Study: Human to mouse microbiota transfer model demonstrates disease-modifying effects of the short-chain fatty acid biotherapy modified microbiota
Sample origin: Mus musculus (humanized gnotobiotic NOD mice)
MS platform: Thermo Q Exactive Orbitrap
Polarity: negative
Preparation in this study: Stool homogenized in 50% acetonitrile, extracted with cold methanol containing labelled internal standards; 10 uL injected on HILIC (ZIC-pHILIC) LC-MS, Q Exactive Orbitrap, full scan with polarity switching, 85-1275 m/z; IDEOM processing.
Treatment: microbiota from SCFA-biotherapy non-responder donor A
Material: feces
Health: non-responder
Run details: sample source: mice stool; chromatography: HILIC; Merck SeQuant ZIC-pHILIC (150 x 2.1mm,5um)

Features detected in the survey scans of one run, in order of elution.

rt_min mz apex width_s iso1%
7.91 187.038 5.7e5 8 -
7.91 386.145 5.4e5 11 -
7.91 349.002 4.4e5 8 -
7.91 122.029 3.7e5 11 -
7.91 303.144 3.3e5 8 -
7.92 240.060 1.7e6 18 -
7.92 139.003 7.7e5 26 -
7.92 218.013 7.6e5 13 -
7.92 130.087 6.3e5 27 -
7.92 174.049 6.3e5 11 -
7.92 321.028 4.8e5 11 -
7.92 227.076 3.8e5 11 -
7.94 293.175 9.2e5 155 -
7.94 253.108 8.0e5 14 -
7.94 554.139 7.4e5 14 -
7.94 239.092 4.8e5 32 -
7.94 414.112 4.5e5 22 -
7.94 356.135 4.4e5 5 -
7.94 269.036 4.3e5 11 -
7.95 213.088 1.2e6 34 -
7.95 271.071 8.4e5 10 -
7.95 329.183 6.5e5 34 -
7.95 201.023 5.3e5 10 -
7.95 333.098 4.9e5 14 -
7.95 392.181 4.6e5 14 -
7.95 324.127 4.4e5 16 -
7.95 291.049 4.2e5 11 -
7.95 332.062 4.2e5 13 -
7.95 226.108 4.1e5 9 -
7.95 191.035 4.0e5 18 -
7.97 183.029 1.8e6 14 -
7.97 225.060 7.5e5 24 -
7.97 324.080 7.0e5 15 -
7.97 289.071 6.4e5 8 -
7.97 415.123 6.1e5 19 -
7.97 179.082 5.5e5 24 -
7.97 121.058 4.9e5 7 -
7.97 436.124 4.1e5 32 -
7.98 267.146 9.5e5 23 -
7.98 280.236 8.0e5 141 -
7.98 381.191 6.2e5 38 -
7.98 269.098 5.2e5 14 -
7.98 344.133 5.1e5 12 -
7.98 321.061 4.3e5 13 -
7.98 480.153 3.5e5 6 -
7.98 302.124 3.3e5 15 -
8.00 190.027 6.6e5 16 -
8.00 163.040 3.8e5 12 -
8.01 358.198 7.4e5 20 -
8.01 221.012 7.0e5 16 -
8.01 193.098 6.5e5 18 -
8.01 227.092 4.8e5 28 -
8.01 389.123 4.3e5 9 -
8.01 815.389 4.2e5 12 -
8.01 223.047 4.0e5 14 -
8.01 284.161 3.8e5 10 -
8.03 241.217 7.6e5 173 -
8.03 190.074 6.9e5 11 -
8.03 393.187 6.5e5 29 -
8.03 200.065 4.1e5 7 -
8.03 327.107 3.8e5 14 -
8.03 466.135 3.1e5 8 -
8.04 323.124 2.6e6 17 -
8.04 238.035 1.9e6 14 -
8.04 177.040 1.0e6 16 -
8.04 125.900 9.7e5 143 -
8.04 178.595 6.2e5 10 -
8.04 332.044 5.3e5 12 -
8.04 282.028 4.8e5 7 -
8.04 355.150 4.8e5 19 -
8.04 406.198 4.0e5 7 -
8.04 164.035 3.8e5 8 -
8.04 221.103 3.3e5 23 -
8.04 85.029 3.0e5 5 -
8.06 188.093 1.9e6 41 -
8.06 144.045 1.6e6 14 -
8.06 123.902 1.4e6 151 -
8.06 269.046 1.4e6 21 -
8.06 288.156 1.3e6 42 -
8.06 361.161 3.1e5 10 -
8.07 212.033 1.3e6 14 -
8.07 513.328 5.6e5 37 -
8.07 267.098 5.6e5 38 -
8.07 247.028 3.9e5 23 -
8.07 297.563 3.9e5 6 -
8.07 305.070 3.7e5 6 -
8.07 276.087 3.3e5 9 -
8.09 272.077 1.1e6 17 -
8.09 190.033 1.1e6 14 -
8.09 266.090 8.4e5 17 -
8.09 676.391 5.6e5 21 -
8.09 437.156 5.5e5 36 -
8.09 521.129 5.0e5 63 -
8.09 318.150 4.7e5 24 -
8.09 226.108 4.7e5 25 -
8.09 185.112 4.1e5 10 -
8.09 153.019 3.7e5 7 -
8.09 122.066 3.5e5 9 -
8.10 152.986 6.4e5 13 -
8.10 117.019 5.0e5 15 -
8.10 637.308 4.5e5 23 -
8.10 99.020 4.2e5 13 -
8.10 194.082 4.0e5 8 -
8.10 246.043 3.5e5 12 -
8.10 188.112 3.0e5 9 -
8.12 258.145 2.4e6 53 -
8.12 219.079 8.8e5 38 -
8.12 245.012 6.1e5 14 -
8.12 223.072 5.8e5 36 -
8.12 343.150 5.2e5 42 -
8.12 595.129 5.2e5 23 -
8.12 211.008 3.2e5 27 -
8.12 220.083 3.0e5 10 -
8.12 351.107 2.8e5 11 -
8.13 675.388 1.2e6 22 -
8.13 227.067 1.1e6 18 -
8.13 251.023 1.0e6 22 -
8.13 373.112 4.3e5 23 -
8.13 615.390 4.0e5 19 -
8.13 351.181 3.8e5 7 -
8.13 273.076 3.6e5 23 -
8.15 190.018 7.1e5 32 -
8.15 333.028 6.2e5 30 -
8.15 210.016 6.0e5 44 -
8.15 247.061 4.4e5 14 -
8.15 313.141 4.1e5 8 -
8.15 326.088 4.0e5 31 -
8.15 137.024 3.7e5 6 -
8.15 345.117 3.3e5 18 -
8.15 224.067 3.0e5 9 -
8.15 187.080 3.0e5 14 -
8.15 247.071 2.8e5 11 -
8.15 375.155 2.8e5 6 -
8.16 114.068 7.4e5 12 -
8.16 166.053 7.3e5 14 -
8.16 167.046 6.7e5 14 -
8.16 248.092 5.8e5 26 -
8.16 311.104 5.8e5 24 -
8.16 188.002 4.9e5 11 -
8.16 368.100 4.7e5 9 -
8.16 348.109 3.2e5 5 -
8.18 199.072 1.2e6 40 -
8.18 403.125 1.0e6 27 -
8.18 207.039 9.2e5 13 -
8.18 293.114 4.2e5 7 -
8.18 195.077 3.5e5 22 -
8.18 228.051 3.5e5 27 -
8.18 211.097 3.0e5 6 -
8.18 357.118 2.9e5 4 -
8.19 242.066 2.4e6 31 -
8.19 226.091 1.2e6 38 -
8.19 237.124 1.1e6 19 -
8.19 232.047 6.6e5 14 -
8.19 267.018 5.7e5 24 -
8.19 258.062 5.5e5 15 -
8.19 185.082 4.7e5 27 -
8.19 180.030 4.1e5 13 -
8.21 162.056 9.8e5 13 -
8.21 254.114 6.8e5 19 -
8.21 255.070 6.7e5 18 -
8.21 218.013 6.4e5 13 -
8.21 152.071 5.8e5 23 -
8.21 321.145 4.4e5 24 -
8.21 325.140 4.2e5 14 -
8.21 168.030 3.9e5 32 -
8.21 303.087 3.6e5 9 -
8.21 296.077 3.5e5 10 -
8.21 514.326 3.4e5 11 -
8.21 219.123 3.2e5 5 -
8.23 405.250 9.8e5 30 -
8.23 372.129 4.6e5 77 -
8.23 302.124 4.3e5 13 -
8.23 347.146 4.1e5 35 -
8.23 205.017 3.3e5 14 -
8.24 202.072 2.2e6 52 -
8.24 115.040 1.6e6 28 -
8.24 614.391 1.2e6 25 -
8.24 109.029 4.7e5 30 -
8.24 162.023 3.8e5 11 -
8.24 337.092 3.6e5 19 -
8.24 273.133 3.3e5 9 -
8.24 457.368 2.7e5 6 -
8.26 167.035 2.3e6 16 -
8.26 211.028 1.3e6 12 -
8.26 256.094 3.5e5 6 -
8.26 112.053 3.2e5 7 -
8.26 426.140 3.0e5 5 -
8.26 220.028 2.9e5 5 -
8.26 274.129 2.6e5 6 -
8.27 265.092 2.5e6 27 -
8.27 333.134 2.4e6 19 28
8.27 161.034 1.0e6 17 -
8.27 176.075 7.2e5 14 -
8.27 197.065 6.2e5 18 -
8.27 260.959 5.4e5 12 -
8.27 174.049 5.2e5 20 -
8.27 415.123 4.9e5 24 -
8.27 289.566 4.4e5 24 -
8.27 140.035 3.7e5 10 -
8.27 235.061 3.2e5 15 -
